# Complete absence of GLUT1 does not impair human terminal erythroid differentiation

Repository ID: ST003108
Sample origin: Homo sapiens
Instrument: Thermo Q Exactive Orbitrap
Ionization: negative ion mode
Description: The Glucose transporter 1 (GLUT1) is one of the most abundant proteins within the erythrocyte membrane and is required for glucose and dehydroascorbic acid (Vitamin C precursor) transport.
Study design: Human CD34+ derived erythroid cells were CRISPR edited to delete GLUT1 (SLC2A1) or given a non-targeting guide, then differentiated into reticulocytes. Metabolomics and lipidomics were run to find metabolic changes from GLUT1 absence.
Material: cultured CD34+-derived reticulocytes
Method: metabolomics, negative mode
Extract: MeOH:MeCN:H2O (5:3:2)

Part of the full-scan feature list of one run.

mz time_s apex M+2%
388.9612 32 1.0e4 -
440.9617 32 9.9e3 -
773.1969 32 9.6e3 -
481.9763 32 7.2e3 -
615.0134 32 6.8e3 -
298.9299 32 7.3e4 -
580.0916 32 4.6e4 -
399.0458 32 3.8e4 -
524.9812 32 3.7e4 -
292.9447 32 3.4e4 -
306.9603 32 3.3e4 -
377.0125 32 3.2e4 -
306.0662 32 2.5e4 -
310.9689 32 2.1e4 -
196.9223 32 2.1e4 -
158.0239 32 1.9e4 -
116.9477 32 1.8e4 -
280.9193 32 1.5e4 -
196.8844 32 1.4e4 -
344.9065 32 1.4e4 -
308.9557 32 1.3e4 -
691.9811 32 1.3e4 -
369.8757 32 1.2e4 -
405.0284 32 1.2e4 -
603.9566 32 1.2e4 -
176.9254 32 1.1e4 -
563.0677 32 1.1e4 -
374.9818 32 1.1e4 -
204.9443 32 9.0e3 -
282.0201 32 9.0e3 -
160.9378 32 7.5e3 -
263.4750 32 7.2e3 -
364.9141 32 7.1e3 -
300.9258 32 6.2e3 -
190.0135 32 5.7e3 -
237.0908 33 3.4e4 -
288.9869 33 2.7e4 -
210.9040 33 1.9e4 -
490.0592 33 1.8e4 -
111.9279 33 1.8e4 -
370.9783 33 1.7e4 -
451.0490 33 1.5e4 -
372.9665 33 1.4e4 -
378.0974 33 7.0e3 -
338.0662 33 5.5e4 -
359.0050 33 3.3e4 -
344.9162 33 3.0e4 -
447.0201 33 1.6e4 -
310.9782 33 1.5e4 -
398.0155 33 1.5e4 -
284.9117 33 3.1e4 -
445.0151 33 2.4e4 -
521.9827 33 2.4e4 -
180.8998 33 1.5e4 -
286.9086 33 1.3e4 -
417.0103 33 8.9e3 -
613.1396 34 5.3e4 -
282.9157 34 4.9e4 -
326.9789 34 4.0e4 -
620.0198 34 3.2e4 -
79.9556 34 3.2e4 -
210.0276 34 2.5e4 -
163.0236 34 1.8e4 -
386.9999 34 1.4e4 -
275.0078 34 6.9e4 -
362.9289 34 6.2e4 -
425.0805 34 4.8e4 -
234.0614 34 4.1e4 -
113.9351 34 3.6e4 -
178.9041 34 3.1e4 -
603.9647 34 3.0e4 -
282.9620 34 2.6e4 -
236.0229 34 2.3e4 -
284.9779 34 1.9e4 -
346.9116 34 1.7e4 -
408.1078 34 6.8e4 -
268.9830 34 6.6e4 -
199.0003 34 6.0e4 -
333.0591 34 6.0e4 -
604.0696 34 5.4e4 -
585.0761 34 4.5e4 -
67.0173 34 3.9e4 -
519.0516 34 3.7e4 -
288.8389 34 3.3e4 -
436.9659 34 3.2e4 -
318.0939 34 3.1e4 -
840.0424 34 3.0e4 -
442.0165 34 2.9e4 -
247.0568 34 2.6e4 -
258.0615 34 2.6e4 -
422.1238 34 2.4e4 -
364.0819 34 2.3e4 -
276.0203 34 2.3e4 -
391.0942 34 2.3e4 -
201.0158 34 1.7e4 -
71.0121 35 6.8e4 -
174.0398 35 6.3e4 -
343.0908 35 5.3e4 -
286.8427 35 5.1e4 -
446.8197 35 5.1e4 -
303.0944 35 5.0e4 -
351.0631 35 4.7e4 -
203.0663 35 4.0e4 -
200.9525 35 3.6e4 -
196.9498 35 3.4e4 -
224.8656 35 3.3e4 -
379.0686 35 3.0e4 -
178.9389 35 2.9e4 -
275.1245 35 2.8e4 -
460.1793 35 2.6e4 -
476.9576 35 2.4e4 -
384.9111 35 2.4e4 -
205.0344 35 1.9e4 -
303.0832 35 1.6e4 -
174.9457 35 7.0e4 -
130.9972 35 6.3e4 -
193.9779 35 5.5e4 -
387.1170 35 5.1e4 -
450.1184 35 3.9e4 -
326.9886 35 3.8e4 -
274.1042 35 3.5e4 -
258.0381 35 3.1e4 -
260.0884 35 2.5e4 -
195.9752 35 6.0e4 -
72.9415 35 5.6e4 -
266.0043 35 5.4e4 -
229.0824 35 5.3e4 -
189.0507 35 4.6e4 -
719.1486 35 4.2e4 -
197.9722 35 2.9e4 -
223.9259 35 2.8e4 -
89.9681 36 6.9e4 -
200.9316 36 6.7e4 -
342.0438 36 5.1e4 -
190.0710 36 4.5e4 -
72.9914 36 3.2e4 -
304.0605 36 7.1e4 -
168.0267 36 7.1e4 -
424.1394 36 7.0e4 -
99.9242 36 6.6e4 -
106.9793 36 4.7e4 -
379.0823 36 5.2e4 -
134.0458 36 3.4e4 -
444.9122 37 7.3e4 -
340.9338 37 7.3e4 -
326.9185 37 7.2e4 -
255.2329 37 6.9e4 -
120.9262 37 6.9e4 -
147.9948 37 6.1e4 -
200.9719 37 5.6e4 -
326.8796 37 5.6e4 -
282.9755 37 5.3e4 -
214.0479 37 4.8e4 -
171.0188 37 3.9e4 -
115.0749 37 3.3e4 -
235.0750 37 7.1e4 -
381.0083 37 6.8e4 -
416.1089 37 6.6e4 -
405.1421 37 6.6e4 -
379.0498 37 6.5e4 -
463.0115 37 6.3e4 -
277.0331 37 6.2e4 -
623.1176 37 5.9e4 -
452.9827 37 5.8e4 -
593.1220 37 5.7e4 -
557.0326 37 5.4e4 -
313.0784 37 5.4e4 -
83.0122 37 5.1e4 -
529.0016 37 4.9e4 -
504.9569 37 4.6e4 -
457.0274 37 4.5e4 -
527.0433 37 4.4e4 -
476.9880 37 4.2e4 -
448.9954 37 4.2e4 -
433.0211 37 4.2e4 -
146.0234 37 3.7e4 -
80.9636 37 3.7e4 -
331.0943 37 2.7e4 -
189.0871 37 6.6e4 -
663.1362 37 6.2e4 -
386.1005 37 6.0e4 -
115.0386 37 5.6e4 -
462.9724 37 5.1e4 -
565.1032 37 5.0e4 -
501.0327 37 4.8e4 -
551.0878 37 4.0e4 -
198.0485 37 4.0e4 -
515.0478 37 3.5e4 -
499.0115 37 2.1e4 -
539.0302 38 2.8e4 -
212.0645 38 1.5e4 -
256.0590 38 2.5e4 -
514.9860 38 2.3e4 -
432.9269 38 2.0e4 -
635.0489 38 2.0e4 -
196.0581 38 1.7e4 -
649.0643 38 1.5e4 -
172.0006 38 1.2e4 -
138.9998 38 2.7e4 -
99.0071 38 2.2e4 -
